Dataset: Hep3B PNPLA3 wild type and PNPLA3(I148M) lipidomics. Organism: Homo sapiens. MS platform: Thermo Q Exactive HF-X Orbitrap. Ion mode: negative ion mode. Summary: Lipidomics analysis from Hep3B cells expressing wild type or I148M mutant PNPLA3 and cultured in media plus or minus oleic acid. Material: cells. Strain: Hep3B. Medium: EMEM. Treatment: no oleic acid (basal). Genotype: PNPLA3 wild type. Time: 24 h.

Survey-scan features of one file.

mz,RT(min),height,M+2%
964.4855,12.22,8.6e4,-
1032.4735,12.22,5.0e4,-
220.8772,12.22,4.4e4,-
1410.8472,12.22,3.9e4,-
203.1412,12.22,3.9e4,-
805.8392,12.22,3.7e4,-
819.3355,12.24,4.4e4,-
226.9782,12.25,2.6e5,-
248.9728,12.25,2.6e5,-
244.9852,12.25,1.5e5,-
299.9190,12.25,1.5e5,-
271.0160,12.25,1.1e5,-
407.1688,12.25,7.3e4,-
931.6270,12.25,4.5e4,-
232.9863,12.27,6.0e4,-
228.9055,12.27,4.8e4,-
774.6386,12.27,4.2e4,-
769.5718,12.28,1.4e5,-
241.9960,12.28,7.3e4,-
344.9790,12.28,7.3e4,-
1249.7789,12.28,5.2e4,-
454.4349,12.28,4.7e4,-
990.5661,12.28,4.5e4,-
242.9433,12.30,1.8e5,-
329.0326,12.30,1.1e5,-
885.5626,12.30,8.4e4,-
661.4822,12.30,4.0e4,-
1233.7855,12.30,3.9e4,-
764.5490,12.31,1.3e5,-
300.0965,12.31,1.0e5,-
698.5137,12.31,6.6e4,-
496.4820,12.31,4.1e4,-
671.4652,12.31,3.7e4,-
481.4626,12.33,1.2e5,-
960.6626,12.33,7.6e4,-
690.5082,12.33,7.0e4,-
226.9657,12.33,6.0e4,-
910.5782,12.33,4.2e4,-
316.9478,12.33,4.0e4,-
952.5512,12.33,3.7e4,-
755.5435,12.34,3.5e5,13
264.9344,12.34,4.8e4,-
1032.5382,12.34,4.3e4,-
687.4976,12.36,2.3e5,-
964.5510,12.36,1.1e5,-
724.5299,12.36,1.0e5,-
285.2072,12.36,4.6e4,-
1207.7678,12.37,1.7e5,26
911.5735,12.37,1.3e5,-
484.9998,12.37,7.7e4,-
426.4036,12.37,5.5e4,-
713.5128,12.37,4.1e4,-
681.6154,12.37,4.0e4,-
598.4971,12.39,7.2e4,-
946.5807,12.40,2.3e5,-
762.5669,12.40,1.9e5,-
808.5114,12.40,1.8e5,-
562.5197,12.40,1.6e5,-
981.5717,12.40,1.3e5,-
625.5163,12.40,8.8e4,-
834.5726,12.40,5.3e4,-
948.5921,12.43,1.5e5,-
1562.1346,12.43,1.3e5,-
801.6144,12.43,1.2e5,-
914.5355,12.45,2.4e5,-
1613.1557,12.45,1.8e5,97
1580.1093,12.45,1.6e5,-
1509.1582,12.46,2.8e5,40
784.9280,12.46,2.8e5,-
1621.1258,12.46,2.1e5,-
955.5554,12.46,1.7e5,-
1612.1509,12.46,1.1e5,-
778.1837,12.48,2.7e5,-
1647.1393,12.48,1.9e5,-
1500.1011,12.48,1.4e5,-
1606.1240,12.49,2.7e5,69
893.5445,12.49,1.5e5,-
778.1426,12.50,3.1e5,-
772.2707,12.50,2.8e5,-
1640.1808,12.50,2.1e5,-
785.9446,12.50,1.8e5,-
206.9723,12.50,1.3e5,-
1564.0341,12.53,1.9e5,-
935.5382,12.55,3.6e5,-
796.5489,12.56,2.4e5,-
201.3946,12.58,2.8e5,-
201.4000,12.58,2.1e5,-
940.5510,12.59,3.1e5,-
886.6111,12.59,2.6e5,-
890.5802,12.59,1.6e5,-
816.5738,12.61,2.4e5,-
918.5548,12.62,2.7e5,-
302.8305,12.62,1.7e5,-
804.7157,12.63,3.6e5,-
888.5364,12.65,3.2e5,-
1451.0888,12.65,2.1e5,-
481.4622,12.65,1.8e5,-
206.9723,12.65,1.2e5,-
822.5677,12.66,2.6e5,-
804.4125,12.66,2.6e5,-
649.5146,12.66,2.5e5,-
963.6280,12.68,1.8e5,-
652.5143,12.69,2.3e5,-
805.1437,12.69,2.0e5,-
960.5505,12.69,1.8e5,-
1658.1549,12.69,1.5e5,-
1617.1828,12.71,1.9e5,-
866.5805,12.71,1.4e5,-
1233.7826,12.71,1.4e5,-
771.5724,12.72,3.3e5,-
1450.0837,12.72,2.5e5,-
834.6019,12.72,2.1e5,-
248.9730,12.72,1.8e5,-
1505.1264,12.72,1.7e5,-
1452.0930,12.72,1.3e5,-
716.8701,12.74,2.1e5,-
1544.0864,12.74,2.0e5,-
710.9687,12.74,2.0e5,-
722.1465,12.74,2.0e5,-
1623.1389,12.74,1.4e5,-
214.1347,12.74,1.2e5,-
1434.0551,12.75,3.2e5,65
846.4808,12.75,2.6e5,-
888.5771,12.75,2.2e5,-
716.1605,12.75,2.0e5,-
760.5146,12.75,1.6e5,-
860.5909,12.76,3.2e5,-
701.5835,12.76,1.5e5,-
1460.0695,12.78,2.9e5,66
817.5776,12.78,1.1e5,-
852.4997,12.78,1.1e5,-
207.6482,12.78,9.2e4,-
281.2490,12.79,9.0e4,-
1486.0793,12.82,2.8e5,-
1614.1671,12.82,2.4e5,71
1075.8839,12.82,2.3e5,-
1570.1046,12.82,1.4e5,-
801.5490,12.82,8.6e4,-
1640.1854,12.84,1.2e5,-
872.4982,12.85,2.4e5,-
762.5306,12.85,2.1e5,-
878.5140,12.85,1.7e5,-
1530.1385,12.85,1.5e5,-
800.5472,12.87,1.6e5,-
297.1530,12.87,8.1e4,-
1173.2916,12.88,1.9e5,69
249.9780,12.88,1.0e5,-
860.5435,12.90,2.3e5,-
473.2827,12.90,1.8e5,-
736.5294,12.90,1.4e5,-
704.5227,12.90,1.3e5,-
1484.0694,12.91,3.5e5,-
1044.8593,12.91,3.1e5,-
818.5573,12.92,2.0e5,-
731.6211,12.92,2.0e5,-
709.6467,12.94,3.4e5,-
903.5167,12.94,2.9e5,-
302.8281,12.94,2.1e5,-
1594.1027,12.94,1.5e5,-
1500.1010,12.95,2.3e5,-
852.5765,12.95,2.1e5,-
439.4156,12.97,2.1e5,-
325.1842,12.97,2.1e5,-
481.3321,12.97,2.1e5,-
765.2106,12.97,1.7e5,-
829.5362,12.98,2.6e5,-
1562.1081,12.98,2.3e5,-
829.5824,12.98,2.0e5,-
303.2328,13.00,2.6e5,-
1075.8850,13.00,1.8e5,-
837.5423,13.00,1.6e5,-
302.8336,13.00,1.4e5,-
915.5935,13.01,2.0e5,-
664.5147,13.02,1.6e5,-
473.2824,13.02,1.6e5,-
652.5127,13.04,2.2e5,-
1582.0901,13.04,1.6e5,-
710.6505,13.04,1.5e5,-
727.6461,13.04,1.5e5,-
827.5645,13.07,2.3e5,-
649.5141,13.07,1.6e5,-
816.5714,13.07,1.3e5,-
928.5313,13.07,1.1e5,-
802.6163,13.07,9.7e4,-
1076.8888,13.07,7.7e4,-
853.5793,13.07,6.9e4,-
777.6122,13.08,3.2e5,-
760.5148,13.08,1.3e5,-
874.5705,13.08,1.0e5,-
1327.8109,13.08,9.9e4,-
804.1546,13.08,7.6e4,-
201.1489,13.08,4.8e4,-
846.5484,13.10,1.6e5,-
704.5233,13.10,1.4e5,-
1328.8139,13.10,1.3e5,-
866.5834,13.10,9.4e4,-
455.4106,13.10,4.4e4,-
934.5349,13.11,1.1e5,-
941.5545,13.11,9.1e4,-
1564.1491,13.11,7.2e4,-
948.5939,13.11,5.3e4,-
248.9526,13.11,5.3e4,-
812.5855,13.13,5.8e4,-
879.5951,13.13,5.3e4,-
778.6175,13.14,1.3e5,-
821.5673,13.14,8.5e4,-
834.6027,13.14,8.4e4,-
1590.1671,13.16,1.2e5,44
650.5172,13.16,7.2e4,-
1616.1830,13.16,6.6e4,-
811.2706,13.16,5.1e4,-
843.5436,13.17,2.3e5,-
1379.8414,13.17,1.9e5,38
1502.1157,13.17,1.7e5,39
771.5738,13.17,1.7e5,-
732.5502,13.17,1.1e5,-
736.6810,13.17,9.2e4,-
1532.0746,13.17,7.6e4,-
825.6346,13.17,6.2e4,-
227.0922,13.17,6.2e4,-
823.6595,13.17,4.9e4,-
484.4450,13.17,4.9e4,-
827.5175,13.17,4.7e4,-
283.1914,13.17,4.2e4,-
207.6482,13.17,3.8e4,-
1030.8772,13.17,3.7e4,-
856.5278,13.19,1.4e5,-
786.5291,13.19,7.0e4,-
1596.1167,13.19,5.8e4,-
803.6209,13.19,4.8e4,-
737.6713,13.19,4.7e4,-
845.5473,13.19,4.5e4,-
742.1821,13.20,1.1e5,-
214.3780,13.20,9.9e4,-
1508.0659,13.20,9.1e4,-
761.5177,13.20,7.8e4,-
1028.5367,13.20,5.3e4,-
751.5469,13.20,4.6e4,-
1486.0836,13.21,1.9e5,42
940.4857,13.21,1.4e5,-
826.5018,13.21,9.0e4,-
924.5080,13.21,5.6e4,-
482.3359,13.21,5.4e4,-
738.5098,13.21,5.2e4,-
1476.1009,13.21,4.8e4,-
302.8277,13.21,4.4e4,-
1529.1333,13.23,1.7e5,-
1192.7562,13.23,1.5e5,38
748.4691,13.23,1.0e5,-
214.3824,13.23,9.9e4,-
795.6352,13.23,8.9e4,-
844.5450,13.23,8.3e4,-
1617.1839,13.23,7.1e4,-
765.5278,13.23,6.3e4,-
764.5224,13.23,5.9e4,-
839.6048,13.23,4.4e4,-
944.5726,13.23,4.1e4,-
743.9054,13.23,3.7e4,-
872.4980,13.24,3.0e5,17
1480.8893,13.24,2.8e5,42
946.5012,13.24,1.1e5,-
820.5629,13.24,6.9e4,-
645.4499,13.24,6.0e4,-
1008.4726,13.24,6.0e4,-
800.6136,13.24,4.6e4,-
595.3261,13.24,4.1e4,-
815.6047,13.26,2.3e5,-
853.6440,13.26,2.0e5,-
803.5658,13.26,1.7e5,-
830.5004,13.26,9.9e4,-
1221.7844,13.26,6.7e4,-
715.6133,13.26,6.6e4,-
207.0883,13.26,6.2e4,-
800.4985,13.26,4.9e4,-
329.2333,13.26,3.9e4,-
915.5988,13.27,2.1e5,-
960.5507,13.27,1.1e5,-
901.5849,13.27,7.6e4,-
804.4886,13.27,7.5e4,-
474.2861,13.27,3.9e4,-
966.5663,13.29,1.7e5,-
800.5583,13.29,7.8e4,-
1034.5533,13.29,6.4e4,-
968.5721,13.30,4.7e4,-
914.5463,13.30,4.5e4,-
761.6046,13.30,4.0e4,-
957.5700,13.32,1.3e5,-
811.5798,13.32,9.5e4,-
778.6396,13.32,7.4e4,-
622.5417,13.32,6.1e4,-
690.5299,13.32,5.3e4,-
879.5944,13.32,5.3e4,-
935.5384,13.32,4.7e4,-
842.5917,13.33,1.4e5,-
211.0972,13.33,5.0e4,-
666.5099,13.35,8.4e4,-
1345.7966,13.35,8.1e4,-
1035.5584,13.35,4.5e4,-
967.5693,13.36,9.5e4,-
842.5332,13.36,8.0e4,-
822.5280,13.36,7.7e4,-
847.5498,13.36,4.6e4,-
764.5505,13.36,4.1e4,-
758.6516,13.36,3.9e4,-
940.5508,13.38,1.3e5,-
877.5822,13.38,1.2e5,-
873.6706,13.38,4.8e4,-
847.5862,13.38,4.2e4,-
1150.7474,13.39,1.8e5,26
697.4684,13.39,7.3e4,-
1353.8251,13.41,2.5e5,35
629.4813,13.41,7.8e4,-
862.5990,13.41,7.1e4,-
892.6066,13.41,4.2e4,-
1421.8128,13.41,4.0e4,-
848.5439,13.43,7.1e4,-
1454.8759,13.43,5.4e4,53
1030.7046,13.45,1.4e5,22
904.6198,13.45,7.6e4,-
212.9788,13.47,2.9e5,-
951.6260,13.47,4.7e4,-
704.5239,13.48,1.7e5,-
1078.7248,13.48,3.9e4,-
786.6109,13.50,8.1e4,-
1192.7166,13.50,4.8e4,-
723.4888,13.51,5.9e4,-
299.2591,13.51,3.7e4,-
1066.6733,13.53,9.4e4,23
1247.7984,13.53,4.6e4,-
1251.7942,13.54,1.5e5,44
824.5435,13.54,1.2e5,-
655.4966,13.54,8.0e4,-
611.4890,13.54,5.1e4,-
874.6095,13.56,1.4e5,-
610.5418,13.56,5.8e4,-
636.5197,13.56,4.0e4,-
568.5312,13.57,1.1e5,-
928.5342,13.57,4.5e4,-
678.5296,13.57,4.0e4,-
860.5472,13.59,1.3e5,-
906.6228,13.59,1.0e5,-
972.5183,13.59,8.9e4,-
941.6130,13.59,8.6e4,-
763.5692,13.59,8.4e4,-
749.4994,13.59,3.8e4,-
904.5305,13.60,2.3e5,-
898.5155,13.60,1.2e5,20
882.5439,13.60,6.9e4,-
1034.4877,13.60,5.6e4,-
768.9478,13.60,5.5e4,-
1538.1186,13.60,5.3e4,-
1244.7495,13.60,4.9e4,-
852.5167,13.60,4.2e4,-
913.5986,13.60,4.2e4,-
762.3848,13.60,3.9e4,-
1464.8930,13.62,1.3e5,67
842.6474,13.62,1.1e5,-
769.4767,13.62,5.2e4,-
926.6022,13.62,4.7e4,-
853.5291,13.62,4.5e4,-
239.1287,13.62,4.3e4,-
598.5420,13.62,3.7e4,-
762.5660,13.63,1.7e5,-
796.5819,13.63,1.4e5,-
966.5008,13.63,8.1e4,-
1040.5045,13.63,5.9e4,-
907.6266,13.63,5.2e4,-
498.1535,13.63,4.2e4,-
948.5499,13.63,4.0e4,-
798.5276,13.65,2.3e5,14
866.5163,13.65,7.3e4,-
726.5454,13.66,3.1e5,14
841.6465,13.66,1.9e5,-
808.5772,13.66,7.6e4,-
886.5809,13.68,2.4e5,20
924.5950,13.68,2.3e5,-
912.5957,13.68,8.4e4,-
954.5678,13.68,7.9e4,-
992.5824,13.69,8.1e4,-
788.5827,13.71,2.1e5,-
876.5771,13.71,5.3e4,-
986.5642,13.71,3.7e4,-
793.5803,13.72,3.4e5,-
821.5988,13.72,2.0e5,-
903.5989,13.72,1.9e5,12
1367.8406,13.72,9.8e4,31
1329.8016,13.74,4.5e4,-
886.5209,13.74,4.4e4,-
1180.7584,13.75,5.2e4,-
1133.7038,13.77,7.7e4,-
894.6237,13.77,5.0e4,-
1076.8887,13.77,4.7e4,-
818.5362,13.78,1.3e5,-
849.5462,13.78,7.8e4,-
1480.8893,13.80,1.5e5,52
962.6779,13.80,9.1e4,-
702.5438,13.80,7.4e4,-
662.5348,13.80,5.4e4,-
916.5309,13.80,4.5e4,-
950.6096,13.80,4.3e4,-
